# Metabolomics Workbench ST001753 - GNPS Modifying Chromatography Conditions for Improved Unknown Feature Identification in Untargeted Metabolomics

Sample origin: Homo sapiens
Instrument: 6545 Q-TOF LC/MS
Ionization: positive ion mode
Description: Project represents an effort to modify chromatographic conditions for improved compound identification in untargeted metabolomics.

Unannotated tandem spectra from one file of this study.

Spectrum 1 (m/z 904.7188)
mass | norm. int.
904.714 | 100.0
184.072 | 61.7
627.534 | 4.7
604.535 | 2.6
605.543 | 1.8
628.542 | 1.8
603.529 | 1.5
86.098 | 1.5
607.551 | 1.4
869.717 | 1.3
575.502 | 1.3

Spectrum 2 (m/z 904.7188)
mass | norm. int.
904.714 | 100.0
184.073 | 56.2
627.531 | 6.5
604.536 | 1.6
869.720 | 1.5
606.548 | 1.3
605.538 | 1.3
86.096 | 1.2

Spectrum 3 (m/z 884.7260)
mass | norm. int.
849.696 | 100.0
850.701 | 20.6
569.455 | 12.0
259.204 | 11.8
573.488 | 8.4
595.474 | 6.5
547.474 | 6.1
593.452 | 4.4
571.470 | 4.3
173.129 | 4.2
283.018 | 4.0
567.430 | 4.0
135.118 | 3.7
630.472 | 3.4
121.099 | 3.3
261.218 | 3.2
137.132 | 3.2
161.132 | 3.2

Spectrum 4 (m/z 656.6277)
mass | norm. int.
656.630 | 100.0
383.314 | 32.6
355.284 | 11.1
551.501 | 10.7
384.316 | 4.8
439.376 | 2.8
411.347 | 2.0
71.049 | 1.3
83.084 | 1.0
46.066 | 0.9
552.508 | 0.7
285.233 | 0.7
74.098 | 0.7
289.170 | 0.7

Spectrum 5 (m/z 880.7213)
mass | norm. int.
880.712 | 100.0
184.073 | 73.4
185.077 | 2.2
603.527 | 1.9

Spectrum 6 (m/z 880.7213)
mass | norm. int.
880.713 | 100.0
184.072 | 75.5

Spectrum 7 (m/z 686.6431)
mass | norm. int.
686.641 | 100.0
369.346 | 0.6
184.072 | 0.5

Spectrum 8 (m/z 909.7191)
mass | norm. int.
909.713 | 100.0
875.710 | 14.5
283.016 | 4.0
874.697 | 3.3
574.487 | 2.8
595.472 | 2.5
597.483 | 1.9
261.219 | 1.5
335.221 | 1.3
649.508 | 1.2
573.486 | 0.9
599.501 | 0.8
286.991 | 0.8
161.130 | 0.8
81.070 | 0.8
575.496 | 0.8
184.069 | 0.7
763.602 | 0.6

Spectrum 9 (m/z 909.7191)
mass | norm. int.
909.715 | 100.0
875.711 | 10.7
283.019 | 3.8
595.470 | 2.9
874.694 | 2.8
649.514 | 1.4
597.489 | 1.0
574.488 | 0.9
335.218 | 0.8
283.205 | 0.8
575.504 | 0.7
261.217 | 0.6
259.205 | 0.6
599.506 | 0.6
243.210 | 0.6
629.473 | 0.5
284.208 | 0.5
627.539 | 0.5

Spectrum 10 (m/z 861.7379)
mass | norm. int.
826.699 | 100.0
598.491 | 21.6
261.221 | 18.1
548.473 | 15.1
547.475 | 11.4
597.484 | 9.0
827.703 | 8.2
546.458 | 7.3
262.224 | 7.2
572.479 | 4.7
545.453 | 4.2
808.686 | 4.1
243.210 | 3.7
599.491 | 2.9
244.212 | 2.7
71.085 | 2.3
137.129 | 2.2
524.458 | 2.2

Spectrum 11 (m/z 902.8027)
mass | norm. int.
603.534 | 100.0
601.519 | 68.0
605.550 | 49.1
575.503 | 28.2
843.620 | 12.5
602.521 | 9.7
604.537 | 9.7
60.081 | 8.9
885.788 | 8.9
263.233 | 8.3
629.544 | 5.6
606.551 | 5.4
81.070 | 4.7
275.197 | 4.1
95.086 | 3.8
245.226 | 3.8
576.508 | 3.6
93.072 | 3.5

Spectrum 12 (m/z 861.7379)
mass | norm. int.
826.698 | 100.0
598.489 | 28.2
548.478 | 16.0
547.473 | 12.0
546.458 | 10.9
827.698 | 10.0
808.688 | 8.7
261.220 | 8.4
545.453 | 7.8
262.223 | 7.2
597.487 | 5.1
46.065 | 4.0
572.472 | 3.6
809.693 | 3.3
317.244 | 3.1
71.086 | 2.9
285.242 | 2.7
544.424 | 2.7

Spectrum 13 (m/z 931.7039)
mass | norm. int.
931.699 | 100.0
46.066 | 28.0
896.735 | 2.2
47.069 | 1.9
614.484 | 1.5
616.499 | 1.4
491.370 | 1.4
493.382 | 1.4
286.989 | 1.4
773.628 | 1.1
543.318 | 1.0
275.203 | 1.0
184.072 | 1.0
615.490 | 0.9
651.452 | 0.9
640.492 | 0.8
263.231 | 0.8
193.120 | 0.8

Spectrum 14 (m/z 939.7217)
mass | norm. int.
939.714 | 100.0
46.065 | 26.4
876.706 | 4.3
343.224 | 2.5
936.995 | 1.5
937.634 | 1.3
105.070 | 1.1
627.530 | 1.1
226.942 | 1.0
861.442 | 1.0
921.745 | 1.0
327.236 | 1.0
645.472 | 0.9
601.023 | 0.9
663.496 | 0.8
904.720 | 0.7
547.460 | 0.7
868.635 | 0.7

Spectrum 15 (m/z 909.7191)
mass | norm. int.
909.715 | 100.0
875.709 | 16.0
595.468 | 2.6
283.017 | 2.3
874.704 | 2.0
599.498 | 1.6
548.471 | 1.5
286.987 | 1.5
259.204 | 1.2
575.499 | 1.2
649.514 | 1.1
241.195 | 1.0
597.480 | 1.0
335.214 | 0.9
261.218 | 0.9
337.272 | 0.9
629.476 | 0.8
574.480 | 0.8

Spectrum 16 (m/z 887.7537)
mass | norm. int.
852.713 | 100.0
598.491 | 19.0
283.016 | 13.3
627.532 | 11.4
853.712 | 8.9
574.489 | 7.4
573.483 | 7.4
261.220 | 6.3
597.484 | 5.9
572.473 | 5.4
46.065 | 4.9
834.703 | 4.3
628.537 | 4.2
262.224 | 4.1
570.457 | 2.6
571.469 | 2.6
341.302 | 2.4
137.132 | 2.3

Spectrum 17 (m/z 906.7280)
mass | norm. int.
906.722 | 100.0
184.072 | 45.0
629.542 | 6.0
614.479 | 1.8
838.689 | 1.8
185.073 | 1.4
86.095 | 1.3
548.020 | 1.2
815.257 | 1.1
605.537 | 1.1
609.445 | 1.1
615.490 | 1.0
533.415 | 1.0
577.504 | 1.0
294.213 | 0.9
853.706 | 0.9

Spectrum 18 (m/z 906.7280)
mass | norm. int.
906.721 | 100.0
184.072 | 66.8
125.000 | 3.7
629.548 | 3.3
60.080 | 2.2
612.460 | 1.9
609.437 | 1.8
185.077 | 1.6
577.498 | 1.4

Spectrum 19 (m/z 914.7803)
mass | norm. int.
46.066 | 100.0
914.771 | 37.4
851.709 | 15.0
597.488 | 4.5
571.474 | 4.0
896.763 | 3.5
609.454 | 2.8
47.071 | 2.7
879.725 | 2.6
246.228 | 2.5
573.485 | 2.3

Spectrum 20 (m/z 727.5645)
mass | norm. int.
727.562 | 100.0
46.065 | 10.0
359.218 | 7.0

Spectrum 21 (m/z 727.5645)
mass | norm. int.
727.562 | 100.0
46.065 | 17.9
359.218 | 8.9
47.068 | 0.8

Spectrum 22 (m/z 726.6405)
mass | norm. int.
46.066 | 100.0
726.639 | 10.3
369.351 | 4.8
359.220 | 2.4

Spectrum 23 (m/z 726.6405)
mass | norm. int.
46.065 | 100.0
726.635 | 11.9
369.348 | 3.8
359.219 | 2.2

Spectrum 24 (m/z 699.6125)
mass | norm. int.
370.354 | 100.0
369.351 | 78.4
161.131 | 5.4
371.355 | 4.8
135.116 | 4.4
295.227 | 4.4
278.219 | 4.3
147.115 | 4.2
165.163 | 4.2
189.163 | 4.1
243.210 | 4.1
664.572 | 4.0
149.131 | 3.8
175.147 | 3.2
83.085 | 3.1
646.562 | 2.8
564.477 | 2.8
273.261 | 2.8

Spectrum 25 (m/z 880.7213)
mass | norm. int.
880.712 | 100.0
184.072 | 49.2
86.095 | 1.4
551.500 | 1.4
589.484 | 1.4
185.075 | 1.2
603.532 | 1.1

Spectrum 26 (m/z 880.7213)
mass | norm. int.
880.712 | 100.0
184.073 | 50.3
551.502 | 1.3
589.486 | 1.1
845.716 | 1.1

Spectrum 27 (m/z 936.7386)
mass | norm. int.
936.732 | 100.0
901.722 | 25.1
599.502 | 4.2
621.488 | 3.4
902.730 | 3.2
597.487 | 2.9
601.509 | 2.3
285.217 | 2.2
105.068 | 2.0
623.499 | 2.0
107.084 | 2.0
619.470 | 1.7
654.470 | 1.6
573.483 | 1.5
163.151 | 1.4
83.085 | 1.4
187.146 | 1.4
203.144 | 1.4

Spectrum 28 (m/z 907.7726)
mass | norm. int.
907.768 | 100.0
184.072 | 4.6
630.557 | 1.7
493.388 | 1.5
74.096 | 1.1
109.098 | 1.0
616.504 | 0.9
653.470 | 0.9
603.527 | 0.9
333.204 | 0.8
505.386 | 0.8
185.072 | 0.8
872.721 | 0.7
625.442 | 0.7
839.530 | 0.6
635.460 | 0.6
601.319 | 0.6
623.500 | 0.6

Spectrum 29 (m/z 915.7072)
mass | norm. int.
915.703 | 100.0
46.066 | 12.0
880.735 | 7.2
47.071 | 1.2
595.461 | 1.2
852.692 | 1.0
655.559 | 1.0
596.473 | 0.9
599.489 | 0.8
530.361 | 0.8
213.127 | 0.7
598.486 | 0.7
852.721 | 0.7
128.112 | 0.7
536.847 | 0.7
575.502 | 0.6
343.221 | 0.6
635.450 | 0.6

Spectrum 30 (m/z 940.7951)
mass | norm. int.
46.065 | 100.0
940.790 | 30.1
877.728 | 16.3
597.487 | 4.5
599.503 | 4.1
922.772 | 2.6
878.725 | 2.5

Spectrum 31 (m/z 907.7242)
mass | norm. int.
184.072 | 100.0
616.495 | 27.7
333.199 | 20.5
185.073 | 20.2
286.991 | 19.0
46.065 | 18.3
468.373 | 16.5
590.489 | 15.5
166.131 | 13.7
630.545 | 13.2
577.512 | 11.6

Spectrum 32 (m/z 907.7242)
mass | norm. int.
184.072 | 100.0
590.478 | 13.7
185.077 | 12.6
872.734 | 10.8
616.500 | 9.5
333.203 | 9.0
651.457 | 8.7
279.227 | 7.8
220.173 | 7.4
431.075 | 7.1
629.543 | 6.7

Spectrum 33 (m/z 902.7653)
mass | norm. int.
629.477 | 100.0
605.477 | 70.4
575.500 | 58.2
603.532 | 45.5
605.547 | 37.9
601.516 | 34.4
293.211 | 25.7
603.459 | 11.7
631.491 | 9.8
630.476 | 9.1
606.482 | 8.5
867.710 | 8.4
576.506 | 7.7
275.198 | 7.4
604.544 | 6.3
367.246 | 6.0
263.235 | 5.0
843.625 | 3.9

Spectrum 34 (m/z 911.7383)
mass | norm. int.
911.727 | 100.0
877.725 | 17.6
876.713 | 11.4
576.503 | 8.7
283.016 | 3.5
283.204 | 3.2
575.498 | 3.0
574.491 | 2.8
595.470 | 2.7
601.516 | 2.3
265.190 | 2.2
622.489 | 2.1
284.207 | 1.7
599.498 | 1.7
596.475 | 1.6
548.471 | 1.6
597.487 | 1.6
655.487 | 1.5

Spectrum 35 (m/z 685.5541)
mass | norm. int.
685.552 | 100.0
317.208 | 10.0
411.348 | 2.3
440.384 | 1.9
383.313 | 1.8
412.350 | 1.8
299.197 | 1.6
468.415 | 1.5
467.407 | 1.4
384.320 | 1.3
524.477 | 1.1
369.351 | 1.0
439.376 | 0.7
81.069 | 0.5
496.445 | 0.5

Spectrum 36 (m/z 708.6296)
mass | norm. int.
46.066 | 100.0
369.351 | 18.3
341.208 | 6.6
367.331 | 2.3

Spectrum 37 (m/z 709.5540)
mass | norm. int.
709.552 | 100.0
46.066 | 18.0
341.207 | 5.0
370.353 | 2.2
369.350 | 1.3
47.068 | 1.0
439.384 | 0.7
493.423 | 0.7
323.195 | 0.7

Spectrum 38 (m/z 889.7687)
mass | norm. int.
854.729 | 100.0
598.491 | 14.7
261.220 | 14.2
855.732 | 11.2
576.505 | 10.7
262.224 | 8.9
572.476 | 8.7
600.509 | 8.5
574.489 | 7.9
575.499 | 6.3
597.487 | 5.1
571.470 | 5.0
573.487 | 4.3
599.501 | 4.0
836.718 | 4.0
243.211 | 3.2
629.555 | 2.1
95.085 | 2.1

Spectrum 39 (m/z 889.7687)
mass | norm. int.
854.730 | 100.0
261.219 | 15.3
600.507 | 11.2
576.506 | 10.6
598.490 | 10.4
855.729 | 9.5
572.473 | 8.8
574.491 | 8.7
262.224 | 7.3
573.486 | 7.1
575.504 | 6.7
597.488 | 4.9
243.210 | 4.9
599.501 | 4.3
571.473 | 3.8
836.718 | 3.6
46.066 | 2.2
629.546 | 2.2

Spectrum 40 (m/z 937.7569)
mass | norm. int.
902.728 | 100.0
602.521 | 34.2
600.505 | 30.8
903.736 | 25.4
46.066 | 22.3
601.516 | 17.2
599.505 | 11.6
285.221 | 10.5
622.484 | 10.4
621.482 | 9.8
283.203 | 9.1
286.223 | 7.9
284.205 | 6.7
620.476 | 6.4
199.150 | 5.5
82.072 | 5.0
603.519 | 4.7
574.487 | 4.7

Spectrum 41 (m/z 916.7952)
mass | norm. int.
46.066 | 100.0
916.793 | 28.9
853.727 | 17.4
261.219 | 4.1
575.499 | 3.9
597.484 | 3.8
854.725 | 2.5
573.489 | 2.3
881.754 | 2.0

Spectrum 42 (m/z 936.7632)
mass | norm. int.
901.727 | 100.0
601.516 | 80.2
599.503 | 55.8
621.484 | 30.1
285.221 | 20.0
283.204 | 17.9
902.727 | 13.1
573.489 | 10.6
46.066 | 9.5
575.500 | 9.0
619.476 | 8.6
602.520 | 8.3
183.115 | 7.1
337.274 | 6.3
600.501 | 5.8
267.208 | 5.6
265.193 | 5.4
109.102 | 4.4

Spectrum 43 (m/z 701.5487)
mass | norm. int.
701.547 | 100.0
333.202 | 18.0
334.203 | 1.5
184.075 | 1.5
59.049 | 1.1
88.110 | 0.9
637.666 | 0.8
143.081 | 0.7
226.951 | 0.7
680.032 | 0.7
135.077 | 0.7
641.617 | 0.7
369.351 | 0.6
149.133 | 0.6
257.221 | 0.6
575.492 | 0.5

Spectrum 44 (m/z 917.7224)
mass | norm. int.
917.719 | 100.0
46.065 | 36.4
854.730 | 5.7
261.219 | 1.4
47.069 | 1.3
574.491 | 1.0
637.467 | 0.8
598.495 | 0.8
575.492 | 0.8

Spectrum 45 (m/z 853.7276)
mass | norm. int.
853.726 | 100.0
597.486 | 12.9
598.491 | 1.8
835.712 | 1.5
575.505 | 1.4
313.274 | 1.3
580.546 | 1.1
485.363 | 1.0
523.446 | 1.0
261.216 | 0.9
573.483 | 0.9
95.084 | 0.8
579.530 | 0.8
465.394 | 0.8
259.203 | 0.7
505.442 | 0.7
379.289 | 0.7
552.499 | 0.7

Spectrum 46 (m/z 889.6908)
mass | norm. int.
889.687 | 100.0
854.727 | 21.9
598.493 | 5.0
576.503 | 4.0
575.501 | 2.1
261.216 | 2.0
597.484 | 1.9
262.220 | 1.5
574.491 | 1.3
573.477 | 1.2
629.546 | 1.2
317.208 | 1.0
600.504 | 1.0
287.231 | 1.0
313.273 | 0.9
177.160 | 0.9
242.194 | 0.9
113.096 | 0.8

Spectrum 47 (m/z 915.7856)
mass | norm. int.
880.747 | 100.0
598.489 | 12.2
881.747 | 11.6
597.487 | 8.8
261.221 | 8.7
602.522 | 7.9
600.504 | 7.5
599.501 | 5.9
46.066 | 4.7
601.513 | 3.5
262.224 | 3.5
243.209 | 2.6
862.742 | 2.2

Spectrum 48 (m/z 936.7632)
mass | norm. int.
575.501 | 100.0
901.725 | 36.2
309.221 | 13.2
601.515 | 11.4
576.505 | 10.6
645.489 | 9.3
621.487 | 8.8
902.725 | 8.8
573.490 | 6.6
283.205 | 5.9
599.504 | 5.6
291.209 | 5.4
619.471 | 5.1
211.143 | 3.5
171.118 | 2.7
46.065 | 2.6
337.272 | 2.5
85.066 | 2.3

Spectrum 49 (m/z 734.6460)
mass | norm. int.
46.066 | 100.0
369.350 | 35.3
370.354 | 4.1
303.232 | 2.8
367.226 | 2.3
147.116 | 2.2

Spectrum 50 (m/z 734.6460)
mass | norm. int.
46.066 | 100.0
369.350 | 34.6
370.354 | 4.9
367.222 | 2.6

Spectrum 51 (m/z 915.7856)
mass | norm. int.
880.745 | 100.0
598.491 | 14.1
881.751 | 11.8
600.506 | 9.5
602.520 | 7.4
261.217 | 5.8
597.483 | 5.6
862.734 | 4.3
226.950 | 3.6
601.516 | 3.1
599.501 | 2.9
262.224 | 2.3
339.289 | 2.1

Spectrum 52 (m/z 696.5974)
mass | norm. int.
369.351 | 100.0
293.210 | 12.5
370.354 | 11.0
125.096 | 3.9
161.131 | 3.7
81.070 | 2.8
311.220 | 2.7
243.210 | 2.5
135.117 | 2.5
175.147 | 2.2
147.117 | 2.1

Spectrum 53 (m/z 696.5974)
mass | norm. int.
369.350 | 100.0
370.353 | 12.0
293.210 | 11.9
125.096 | 4.6
311.219 | 4.0
147.116 | 3.3
161.132 | 3.0
135.116 | 3.0
275.199 | 2.6
243.209 | 2.4
81.070 | 2.4

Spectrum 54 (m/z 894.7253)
mass | norm. int.
894.721 | 100.0
614.483 | 30.1
600.504 | 19.4
613.481 | 15.3
277.216 | 12.7
599.503 | 9.1
278.217 | 4.9
612.468 | 3.0
179.142 | 2.5
149.130 | 2.4
615.492 | 2.0
121.099 | 2.0
99.079 | 1.7
122.108 | 1.5
601.511 | 1.5
181.120 | 1.4
180.146 | 1.4
135.117 | 1.2

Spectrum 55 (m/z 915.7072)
mass | norm. int.
915.704 | 100.0
880.745 | 14.4
317.207 | 1.5
597.484 | 1.5
598.488 | 1.5
635.465 | 1.4
881.746 | 1.3
604.539 | 1.1
624.511 | 0.9
46.066 | 0.8
578.514 | 0.8
655.567 | 0.7
602.514 | 0.7
261.219 | 0.7
575.507 | 0.7
291.148 | 0.6
241.188 | 0.6
137.133 | 0.6

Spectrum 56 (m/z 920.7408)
mass | norm. int.
920.737 | 100.0
221.082 | 3.8
295.103 | 3.4
369.118 | 2.3
281.050 | 2.0
296.098 | 1.5
222.084 | 1.2
902.823 | 1.1
443.139 | 1.0
160.117 | 0.9
256.198 | 0.8
74.095 | 0.8
46.065 | 0.7
911.104 | 0.6
135.113 | 0.5
823.117 | 0.5

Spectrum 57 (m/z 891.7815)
mass | norm. int.
856.744 | 100.0
261.220 | 48.5
600.505 | 34.4
574.489 | 31.9
578.520 | 27.7
573.489 | 20.7
262.223 | 20.6
599.499 | 18.6
857.749 | 12.1
243.210 | 9.5
602.526 | 8.7
577.518 | 8.1
576.506 | 7.6
575.503 | 5.5
601.518 | 3.9
838.740 | 3.9
317.247 | 3.7
579.526 | 3.4

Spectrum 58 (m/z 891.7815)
mass | norm. int.
856.744 | 100.0
261.220 | 40.4
574.488 | 31.7
600.503 | 27.0
262.224 | 26.4
578.521 | 18.3
573.490 | 15.9
243.210 | 12.3
599.503 | 10.4
577.517 | 8.6
857.746 | 8.3
163.147 | 5.7
602.515 | 5.7
838.731 | 5.4
244.212 | 4.9
601.516 | 4.6
576.504 | 4.5
149.132 | 3.9

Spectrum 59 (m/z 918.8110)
mass | norm. int.
46.066 | 100.0
918.809 | 29.9
855.743 | 14.1
261.218 | 10.2
573.487 | 7.1
577.520 | 5.8
599.503 | 4.8
883.768 | 4.3
856.747 | 2.8
100.111 | 2.2

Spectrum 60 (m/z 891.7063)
mass | norm. int.
891.702 | 100.0
856.744 | 41.8
600.504 | 20.2
574.488 | 15.3
261.220 | 14.7
578.519 | 14.5
577.517 | 8.6
573.485 | 7.2
599.501 | 6.8
262.222 | 6.4
838.734 | 6.0
857.748 | 3.6
592.539 | 2.6
244.213 | 2.3
243.209 | 2.2
601.501 | 1.9
313.270 | 1.6
575.496 | 1.6
